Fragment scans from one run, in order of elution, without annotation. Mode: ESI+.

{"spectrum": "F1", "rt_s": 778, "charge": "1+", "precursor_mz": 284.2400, "peaks": {"123.1583": 5, "150.9780": 6, "186.1926": 6, "228.2681": 11, "238.2671": 10, "256.9847": 13, "266.3111": 100, "267.3271": 64}}

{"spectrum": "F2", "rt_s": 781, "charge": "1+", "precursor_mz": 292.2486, "peaks": {"83.0575": 8, "122.9313": 5, "124.1548": 5, "131.0689": 100, "169.1745": 28, "170.1852": 39, "246.3090": 5, "247.2308": 8, "263.8293": 15}}

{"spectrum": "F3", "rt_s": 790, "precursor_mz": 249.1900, "peaks": {"135.1702": 18, "149.1950": 14, "151.1800": 5, "161.1497": 9, "163.0741": 5, "165.1833": 7, "175.2218": 27, "178.1878": 21, "179.1900": 21, "230.2767": 16, "231.2859": 100, "232.1568": 8}}

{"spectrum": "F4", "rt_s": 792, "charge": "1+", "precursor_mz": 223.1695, "peaks": {"71.0831": 16, "95.1166": 15, "111.1232": 16, "113.1462": 24, "125.1418": 17, "127.1533": 22, "128.9912": 6, "135.0608": 24, "137.1773": 34, "137.9792": 5, "139.0918": 100, "139.9006": 26, "140.9194": 16, "150.1390": 15, "151.1692": 24, "152.1116": 8, "164.0531": 10, "166.2025": 24, "181.2331": 20, "188.1737": 7, "206.1862": 51, "208.1349": 13}}

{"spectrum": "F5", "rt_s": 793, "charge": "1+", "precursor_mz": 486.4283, "peaks": {"195.1856": 7, "300.6863": 60, "315.2498": 11, "339.6867": 7, "348.4233": 28, "375.3831": 75, "376.4139": 7, "401.4294": 9, "411.4821": 7, "422.8534": 15, "426.4337": 34, "430.5089": 14, "439.7555": 14, "442.4565": 8, "444.4739": 8, "445.3833": 7, "450.5222": 9, "451.5201": 38, "454.4375": 14, "467.7042": 10, "469.5742": 100, "470.5615": 9}}

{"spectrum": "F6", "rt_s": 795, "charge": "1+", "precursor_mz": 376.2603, "peaks": {"127.1691": 5, "150.0850": 4, "163.1997": 6, "209.2226": 8, "220.2042": 5, "293.3220": 47, "301.3770": 5, "302.3774": 21, "313.2944": 11, "317.3640": 4, "320.2672": 4, "330.3780": 6, "331.3936": 14, "332.3530": 7, "333.3623": 18, "340.9625": 15, "357.2930": 20, "358.3719": 100, "359.3135": 26}}

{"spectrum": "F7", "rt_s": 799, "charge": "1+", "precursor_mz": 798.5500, "peaks": {"90.0632": 22, "121.0648": 45, "122.0682": 16, "131.0704": 8, "133.0860": 100, "134.0893": 27, "135.0811": 6, "135.0893": 6, "147.0805": 37, "148.0838": 15, "149.0959": 14, "163.1117": 6, "165.0909": 23, "166.0941": 9, "177.1117": 10, "227.2003": 13, "233.1898": 69, "234.1931": 56, "235.1964": 21, "277.2163": 45, "278.2194": 40, "279.2225": 18}}

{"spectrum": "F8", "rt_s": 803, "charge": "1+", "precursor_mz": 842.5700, "peaks": {"90.0632": 14, "117.0909": 6, "121.0648": 21, "122.0682": 6, "131.0702": 10, "133.0860": 100, "134.0894": 22, "147.0805": 17, "148.0837": 7, "149.0958": 7, "165.0909": 14, "166.0942": 7, "175.0965": 5, "177.1120": 18, "178.1155": 6, "227.2006": 15, "233.1901": 38, "234.1933": 27, "235.1965": 9, "277.2164": 46, "278.2196": 39, "279.2227": 12}}

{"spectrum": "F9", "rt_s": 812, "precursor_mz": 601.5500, "peaks": {"140.1255": 14, "141.1643": 6, "462.5668": 45, "486.7012": 9, "489.5938": 100, "569.4775": 31, "592.7651": 6}}

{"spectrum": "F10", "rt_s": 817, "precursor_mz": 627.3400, "peaks": {"376.4075": 7, "472.6554": 33, "473.6555": 13, "487.5544": 24, "514.6723": 8, "515.6078": 100, "516.2598": 8, "527.0346": 13, "527.7147": 11, "541.6795": 15, "551.6287": 19, "553.6812": 13, "554.6910": 14, "564.4645": 11, "567.5123": 43, "569.6334": 10, "582.6694": 34, "595.5469": 11, "597.8742": 10, "599.8615": 10, "609.6326": 52, "618.5449": 10}}

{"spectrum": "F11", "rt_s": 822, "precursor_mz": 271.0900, "peaks": {"127.1473": 14, "129.0429": 5, "149.1620": 5, "179.2206": 4, "183.2274": 11, "187.2387": 7, "192.2349": 10, "197.2318": 5, "201.2497": 9, "208.1606": 7, "212.1975": 5, "213.2599": 11, "215.2102": 43, "225.0917": 28, "229.2812": 24, "230.1533": 4, "235.2498": 61, "236.1448": 11, "239.1821": 8, "243.3017": 18, "253.2913": 100, "254.2316": 16}}

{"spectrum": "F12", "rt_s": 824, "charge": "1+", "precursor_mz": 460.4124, "peaks": {"235.2840": 6, "321.3954": 100, "322.3525": 7, "342.1761": 4, "376.4296": 13, "397.4201": 20, "403.3786": 16, "404.3360": 68, "405.1366": 5, "414.7422": 8, "415.4028": 20, "424.5059": 6, "442.4761": 30, "443.4193": 22, "451.9645": 4}}

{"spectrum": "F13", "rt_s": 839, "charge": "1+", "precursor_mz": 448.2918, "peaks": {"385.4095": 4, "390.3804": 100, "391.3404": 7, "403.4239": 7, "429.6857": 7, "430.4359": 31, "431.3647": 13, "432.3339": 9}}

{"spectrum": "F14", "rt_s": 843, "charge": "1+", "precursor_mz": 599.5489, "peaks": {"348.3797": 5, "486.6619": 12, "487.5623": 100}}

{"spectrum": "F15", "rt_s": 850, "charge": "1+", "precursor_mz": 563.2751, "peaks": {"393.4418": 27, "394.4644": 12, "450.5403": 66, "451.5116": 83, "475.4735": 21, "477.6545": 10, "487.7211": 14, "499.5474": 14, "503.5169": 35, "505.3820": 76, "506.4763": 23, "517.6134": 18, "518.5167": 58, "527.4067": 22, "528.6789": 11, "531.5623": 12, "534.5365": 10, "544.6080": 29, "545.5331": 100, "546.5504": 26, "551.7415": 9, "554.2010": 13}}

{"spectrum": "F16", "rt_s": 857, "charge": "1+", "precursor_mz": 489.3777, "peaks": {"376.4580": 6, "377.4500": 100, "378.3919": 5, "415.4420": 5, "417.4865": 5, "431.4610": 5, "433.4184": 11, "471.4476": 39, "472.4664": 8, "474.5551": 7}}

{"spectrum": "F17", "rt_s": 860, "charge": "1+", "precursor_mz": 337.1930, "peaks": {"137.0822": 4, "191.2429": 4, "209.2576": 7, "223.2480": 6, "225.2259": 9, "235.2019": 6, "253.2322": 5, "279.3376": 12, "281.2303": 100, "281.8574": 7, "301.2941": 20, "305.3590": 6, "309.2826": 72}}

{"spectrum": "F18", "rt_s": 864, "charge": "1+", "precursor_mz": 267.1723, "peaks": {"99.0743": 5, "155.0736": 20, "211.1391": 100}}

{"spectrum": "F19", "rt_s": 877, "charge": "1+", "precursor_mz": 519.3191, "peaks": {"100.0758": 2, "136.0525": 8, "170.1540": 1, "184.1695": 3, "218.1306": 2, "302.1967": 1, "379.1999": 4, "383.2540": 4, "419.2310": 25, "453.3331": 2, "456.3192": 4, "483.3428": 11, "519.3198": 100}}

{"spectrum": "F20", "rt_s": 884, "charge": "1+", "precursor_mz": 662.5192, "peaks": {"463.5285": 6, "549.6478": 29, "550.5987": 100, "575.6632": 11, "576.6572": 8}}

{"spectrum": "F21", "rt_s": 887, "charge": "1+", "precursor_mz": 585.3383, "peaks": {"123.1171": 35, "159.0656": 4, "176.0921": 5, "202.1077": 12, "216.1234": 100, "227.2010": 4, "242.1391": 5, "324.2178": 13, "331.1870": 5, "371.2184": 81, "397.2343": 4, "585.3395": 38}}

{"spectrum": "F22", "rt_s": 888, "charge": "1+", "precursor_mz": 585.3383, "peaks": {"216.1585": 46, "298.2151": 7, "371.3216": 100, "377.3868": 6, "416.4347": 4, "453.4221": 5, "538.4960": 11}}

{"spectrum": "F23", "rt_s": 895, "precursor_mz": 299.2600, "peaks": {"149.1625": 9, "177.1112": 5, "199.1013": 30, "215.2338": 26, "239.1608": 12, "243.2171": 46, "253.2739": 10, "270.1370": 13, "271.3018": 26, "281.2993": 66, "282.3210": 100, "283.0167": 6}}

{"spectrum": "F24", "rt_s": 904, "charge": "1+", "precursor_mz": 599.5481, "peaks": {"348.4278": 49, "374.4609": 14, "461.5385": 16, "486.6640": 100, "489.2161": 6, "539.6171": 6, "541.6562": 6, "543.4974": 29, "544.4546": 7, "567.6025": 4, "581.5286": 20, "582.7149": 15}}

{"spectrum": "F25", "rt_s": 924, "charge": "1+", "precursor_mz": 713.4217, "peaks": {"123.1170": 11, "159.0654": 5, "216.1231": 100, "242.1387": 6, "298.2016": 17, "499.3016": 16, "713.4225": 31}}

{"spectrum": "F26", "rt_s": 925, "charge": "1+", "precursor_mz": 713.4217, "peaks": {"159.1243": 5, "216.1624": 76, "216.7722": 11, "298.2968": 45, "416.3819": 16, "459.4217": 4, "499.4393": 100, "500.3910": 4, "538.5201": 8, "581.5706": 57}}

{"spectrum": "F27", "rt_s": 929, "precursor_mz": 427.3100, "peaks": {"121.0649": 82, "133.0860": 97, "147.0805": 16, "165.0910": 100, "177.1122": 15, "209.1171": 38, "227.1276": 10, "233.1899": 37, "271.1542": 10, "277.2166": 57, "315.1802": 91}}

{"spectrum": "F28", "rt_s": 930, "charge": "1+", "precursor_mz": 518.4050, "peaks": {"363.3981": 100, "364.3999": 39, "389.4026": 22, "390.4572": 33, "444.4775": 13, "445.5110": 5, "462.4317": 5, "473.4491": 4, "500.4925": 18, "501.5134": 7, "503.6086": 9}}

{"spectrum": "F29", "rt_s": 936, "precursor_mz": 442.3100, "peaks": {"281.3456": 7, "284.3351": 8, "326.2916": 8, "340.7440": 6, "355.4331": 12, "357.3013": 11, "359.3754": 7, "378.8429": 20, "381.4642": 6, "383.4482": 17, "385.7786": 8, "386.4705": 21, "397.4449": 85, "398.4339": 6, "399.6628": 6, "406.4368": 11, "410.4440": 8, "412.1489": 7, "414.4280": 11, "423.7639": 8, "424.5070": 100, "425.4554": 73}}

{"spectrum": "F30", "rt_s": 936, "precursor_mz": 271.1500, "peaks": {"93.0701": 7, "121.0649": 100, "133.0861": 15, "147.0805": 6, "165.0911": 35, "209.1173": 5}}

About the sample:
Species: Homo sapiens
Mass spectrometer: LTQ Orbitrap Velos
Study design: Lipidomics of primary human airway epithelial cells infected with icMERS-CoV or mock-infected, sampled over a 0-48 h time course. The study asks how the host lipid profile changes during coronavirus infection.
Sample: time: 48 h; material: primary human airway epithelial cells; method: lipidomics LC-MS/MS positive mode, HSS T3 column, LTQ Orbitrap Velos; treatment: icMERS-CoV infection
Data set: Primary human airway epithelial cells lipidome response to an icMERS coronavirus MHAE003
